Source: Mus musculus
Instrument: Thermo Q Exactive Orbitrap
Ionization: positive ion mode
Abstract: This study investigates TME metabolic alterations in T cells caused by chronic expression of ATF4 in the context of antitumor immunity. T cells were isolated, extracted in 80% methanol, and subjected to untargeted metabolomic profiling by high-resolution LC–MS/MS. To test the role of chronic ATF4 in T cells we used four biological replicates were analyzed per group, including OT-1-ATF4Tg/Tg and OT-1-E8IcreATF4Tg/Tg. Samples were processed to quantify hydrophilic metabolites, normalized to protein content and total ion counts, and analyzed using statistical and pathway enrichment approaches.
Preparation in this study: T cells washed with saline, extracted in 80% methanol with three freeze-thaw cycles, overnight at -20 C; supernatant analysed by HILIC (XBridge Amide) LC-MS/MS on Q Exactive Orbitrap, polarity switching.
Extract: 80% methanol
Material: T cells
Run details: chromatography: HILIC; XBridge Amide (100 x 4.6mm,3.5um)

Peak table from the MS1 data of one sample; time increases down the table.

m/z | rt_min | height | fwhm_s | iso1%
214.1911 | 9.57 | 3.3e5 | 22 | 12
110.0964 | 9.57 | 5.5e4 | 30 | -
122.0635 | 9.57 | 4.2e4 | 136 | -
195.1491 | 9.57 | 3.0e4 | 73 | -
118.0819 | 9.60 | 1.5e5 | 50 | -
247.1397 | 9.60 | 1.5e5 | 13 | -
170.0924 | 9.60 | 7.5e4 | 18 | -
123.0998 | 9.60 | 3.7e4 | 137 | -
146.1288 | 9.60 | 3.5e4 | 68 | -
105.0699 | 9.60 | 3.5e4 | 93 | -
273.1804 | 9.60 | 3.5e4 | 22 | -
188.0918 | 9.60 | 2.8e4 | 25 | -
169.9647 | 9.63 | 9.3e4 | 20 | -
287.1959 | 9.63 | 6.2e4 | 12 | -
227.9230 | 9.63 | 5.6e4 | 22 | -
185.9386 | 9.63 | 4.8e4 | 15 | -
243.8971 | 9.63 | 4.5e4 | 20 | -
132.1303 | 9.63 | 3.1e4 | 18 | -
284.9919 | 9.63 | 2.9e4 | 12 | -
95.0603 | 9.66 | 6.6e5 | 129 | -
263.0103 | 9.66 | 5.0e4 | 17 | -
278.9841 | 9.66 | 4.2e4 | 15 | -
220.1078 | 9.66 | 3.0e4 | 17 | -
138.0545 | 9.66 | 2.9e4 | 38 | -
217.1044 | 9.66 | 2.8e4 | 20 | -
132.0965 | 9.68 | 7.2e5 | 30 | -
132.1083 | 9.68 | 5.3e5 | 28 | 9
132.1098 | 9.68 | 2.5e5 | 35 | -
151.1228 | 9.68 | 6.8e4 | 37 | -
300.9657 | 9.68 | 5.1e4 | 17 | -
130.1058 | 9.68 | 4.9e4 | 113 | -
111.0264 | 9.68 | 3.8e4 | 15 | -
142.1223 | 9.68 | 3.3e4 | 27 | -
204.1421 | 9.68 | 3.1e4 | 45 | -
203.2228 | 9.71 | 3.0e5 | 35 | 11
177.1344 | 9.71 | 1.6e5 | 23 | -
434.3118 | 9.71 | 1.4e5 | 12 | -
153.9906 | 9.71 | 9.2e4 | 20 | -
127.1233 | 9.71 | 9.1e4 | 75 | -
241.1543 | 9.71 | 8.3e4 | 48 | -
218.1749 | 9.71 | 4.8e4 | 17 | -
134.0187 | 9.71 | 4.7e4 | 15 | -
245.2332 | 9.71 | 3.9e4 | 38 | -
210.1235 | 9.71 | 2.9e4 | 47 | -
198.2088 | 9.74 | 7.6e5 | 7 | -
92.0164 | 9.74 | 1.2e5 | 18 | -
233.0768 | 9.74 | 6.5e4 | 10 | -
217.1181 | 9.74 | 4.3e4 | 22 | -
61.0529 | 9.74 | 4.2e4 | 28 | -
132.1375 | 9.74 | 3.9e4 | 15 | -
104.0529 | 9.74 | 3.5e4 | 88 | -
132.1193 | 9.77 | 1.9e5 | 48 | -
116.1069 | 9.77 | 5.0e4 | 35 | -
118.1009 | 9.77 | 3.9e4 | 23 | -
254.1604 | 9.77 | 2.9e4 | 10 | -
184.1193 | 9.77 | 2.9e4 | 22 | -
170.1174 | 9.79 | 6.2e4 | 122 | -
236.1390 | 9.79 | 3.6e4 | 53 | -
252.1815 | 9.79 | 3.0e4 | 25 | -
131.0815 | 9.82 | 1.5e5 | 88 | -
273.2169 | 9.82 | 1.5e5 | 18 | -
786.1606 | 9.82 | 5.5e4 | 13 | -
380.1474 | 9.82 | 5.0e4 | 18 | -
118.0931 | 9.82 | 3.8e4 | 25 | -
134.1174 | 9.85 | 2.3e5 | 23 | -
313.2480 | 9.85 | 1.4e5 | 17 | -
191.1249 | 9.85 | 1.2e5 | 17 | -
170.0323 | 9.85 | 9.9e4 | 18 | -
282.1192 | 9.85 | 9.8e4 | 12 | -
156.1016 | 9.85 | 8.4e4 | 43 | -
187.1076 | 9.85 | 8.4e4 | 68 | -
449.3896 | 9.85 | 8.2e4 | 33 | -
133.0734 | 9.85 | 7.3e4 | 15 | -
149.9925 | 9.85 | 6.1e4 | 20 | -
349.1168 | 9.85 | 5.0e4 | 20 | -
277.2633 | 9.85 | 4.8e4 | 32 | -
208.9818 | 9.85 | 3.9e4 | 15 | -
176.0293 | 9.85 | 3.6e4 | 12 | -
213.2071 | 9.85 | 3.2e4 | 23 | -
257.1856 | 9.88 | 3.9e5 | 17 | 12
259.2488 | 9.88 | 1.0e5 | 30 | -
176.1392 | 9.88 | 9.5e4 | 40 | -
154.0585 | 9.88 | 8.8e4 | 18 | -
279.2537 | 9.88 | 7.8e4 | 42 | -
165.1597 | 9.88 | 7.0e4 | 10 | -
394.2884 | 9.88 | 5.3e4 | 68 | -
265.2383 | 9.88 | 3.9e4 | 47 | -
287.2435 | 9.88 | 3.6e4 | 17 | -
160.1161 | 9.88 | 2.8e4 | 18 | -
442.3815 | 9.93 | 7.0e4 | 28 | 71
132.0611 | 9.93 | 6.7e4 | 18 | -
449.8913 | 9.93 | 3.9e4 | 38 | -
208.1330 | 9.93 | 3.7e4 | 42 | -
131.1294 | 9.93 | 2.9e4 | 57 | -
216.1224 | 9.93 | 2.8e4 | 17 | -
132.0812 | 9.96 | 9.8e4 | 23 | -
132.0698 | 9.96 | 6.4e4 | 28 | -
666.1292 | 9.96 | 4.8e4 | 15 | -
135.1236 | 9.96 | 4.1e4 | 15 | -
256.1750 | 9.96 | 3.5e4 | 80 | -
266.2084 | 9.96 | 3.4e4 | 15 | -
156.0805 | 9.96 | 3.3e4 | 18 | -
180.1129 | 9.96 | 3.1e4 | 10 | -
451.3271 | 9.99 | 7.1e4 | 18 | -
162.1192 | 9.99 | 5.7e4 | 12 | -
132.1260 | 9.99 | 5.0e4 | 8 | -
230.1860 | 9.99 | 3.8e4 | 31 | -
259.2013 | 10.02 | 1.6e5 | 18 | -
216.9484 | 10.02 | 6.3e4 | 15 | -
218.1496 | 10.02 | 4.9e4 | 189 | -
251.0692 | 10.02 | 4.7e4 | 17 | -
231.1335 | 10.02 | 3.9e4 | 22 | -
244.0939 | 10.02 | 3.6e4 | 15 | -
196.9646 | 10.02 | 3.5e4 | 12 | -
314.9248 | 10.02 | 2.9e4 | 8 | -
194.9665 | 10.04 | 4.8e5 | 17 | -
133.0991 | 10.04 | 2.8e5 | 28 | -
210.9403 | 10.04 | 1.7e5 | 17 | -
350.9694 | 10.04 | 1.2e5 | 13 | -
388.9253 | 10.04 | 1.0e5 | 12 | -
366.9430 | 10.04 | 9.5e4 | 12 | -
372.9514 | 10.04 | 8.7e4 | 12 | -
137.1071 | 10.04 | 7.8e4 | 272 | -
76.0734 | 10.04 | 7.1e4 | 17 | -
232.9221 | 10.04 | 6.7e4 | 13 | -
166.0934 | 10.04 | 5.9e4 | 36 | -
334.9955 | 10.04 | 5.6e4 | 10 | -
178.0860 | 10.04 | 3.8e4 | 15 | -
176.1181 | 10.04 | 3.4e4 | 35 | -
180.1016 | 10.04 | 3.0e4 | 30 | -
252.9249 | 10.04 | 3.0e4 | 12 | -
178.9925 | 10.07 | 3.0e5 | 17 | -
114.0316 | 10.07 | 2.1e5 | 17 | -
193.1545 | 10.07 | 1.1e5 | 20 | -
326.1075 | 10.07 | 6.0e4 | 20 | -
404.8986 | 10.07 | 5.0e4 | 12 | -
220.1176 | 10.07 | 4.0e4 | 18 | -
77.0727 | 10.07 | 3.1e4 | 12 | -
118.0820 | 10.10 | 1.5e5 | 56 | -
118.0613 | 10.10 | 1.4e5 | 18 | -
98.0576 | 10.10 | 1.2e5 | 18 | -
200.1391 | 10.10 | 6.3e4 | 18 | -
134.1283 | 10.10 | 6.2e4 | 17 | -
148.1160 | 10.13 | 1.9e5 | 185 | -
810.1287 | 10.13 | 5.2e4 | 17 | -
142.9482 | 10.13 | 3.5e4 | 52 | -
435.3740 | 10.13 | 2.9e4 | 17 | -
255.1699 | 10.13 | 2.8e4 | 18 | -
184.1807 | 10.15 | 2.8e4 | 27 | -
89.1073 | 10.18 | 8.2e5 | 18 | -
245.1856 | 10.18 | 9.2e4 | 15 | -
155.0814 | 10.18 | 8.8e4 | 354 | -
255.0641 | 10.18 | 7.4e4 | 17 | -
161.1284 | 10.18 | 7.2e4 | 36 | -
166.0801 | 10.18 | 6.2e4 | 8 | -
147.0892 | 10.18 | 5.1e4 | 13 | -
206.1021 | 10.18 | 4.8e4 | 25 | -
216.1591 | 10.18 | 3.6e4 | 18 | -
271.2013 | 10.21 | 7.0e5 | 15 | 17
198.7107 | 10.21 | 1.5e5 | 27 | -
217.1291 | 10.21 | 1.3e5 | 8 | -
173.0920 | 10.21 | 1.1e5 | 40 | -
175.1188 | 10.21 | 1.1e5 | 25 | -
165.1020 | 10.21 | 8.9e4 | 293 | -
390.0100 | 10.21 | 5.2e4 | 22 | -
287.1958 | 10.21 | 4.9e4 | 12 | -
374.0359 | 10.21 | 3.3e4 | 20 | -
156.0767 | 10.24 | 5.0e5 | 15 | -
213.1231 | 10.24 | 3.3e5 | 28 | -
164.1280 | 10.24 | 2.7e5 | 20 | -
368.0282 | 10.24 | 1.7e5 | 23 | -
132.0896 | 10.24 | 1.1e5 | 18 | -
120.1017 | 10.24 | 8.5e4 | 32 | -
252.1439 | 10.24 | 6.4e4 | 13 | -
170.1287 | 10.24 | 6.4e4 | 116 | -
273.1805 | 10.24 | 5.3e4 | 17 | -
106.0685 | 10.24 | 5.1e4 | 85 | -
114.0914 | 10.24 | 5.1e4 | 155 | -
118.1010 | 10.24 | 3.9e4 | 15 | -
114.0550 | 10.24 | 3.9e4 | 86 | -
201.1596 | 10.24 | 3.9e4 | 93 | -
191.1025 | 10.24 | 3.4e4 | 17 | -
148.0529 | 10.26 | 1.1e5 | 18 | -
90.0577 | 10.26 | 4.6e4 | 17 | -
125.0425 | 10.26 | 3.0e4 | 46 | -
72.0444 | 10.29 | 4.4e4 | 18 | -
616.1753 | 10.29 | 4.1e4 | 12 | -
186.1122 | 10.29 | 3.4e4 | 93 | -
113.0344 | 10.29 | 3.2e4 | 27 | -
346.0462 | 10.32 | 7.8e5 | 20 | -
299.2324 | 10.32 | 1.4e5 | 20 | -
352.0542 | 10.32 | 1.4e5 | 23 | -
149.0574 | 10.32 | 9.0e4 | 18 | -
308.1091 | 10.32 | 7.1e4 | 15 | -
384.0018 | 10.32 | 5.6e4 | 22 | -
245.1130 | 10.32 | 5.4e4 | 22 | -
103.0865 | 10.32 | 4.1e4 | 55 | -
83.0629 | 10.32 | 4.1e4 | 27 | -
196.0967 | 10.32 | 4.1e4 | 23 | -
332.0681 | 10.32 | 3.9e4 | 17 | -
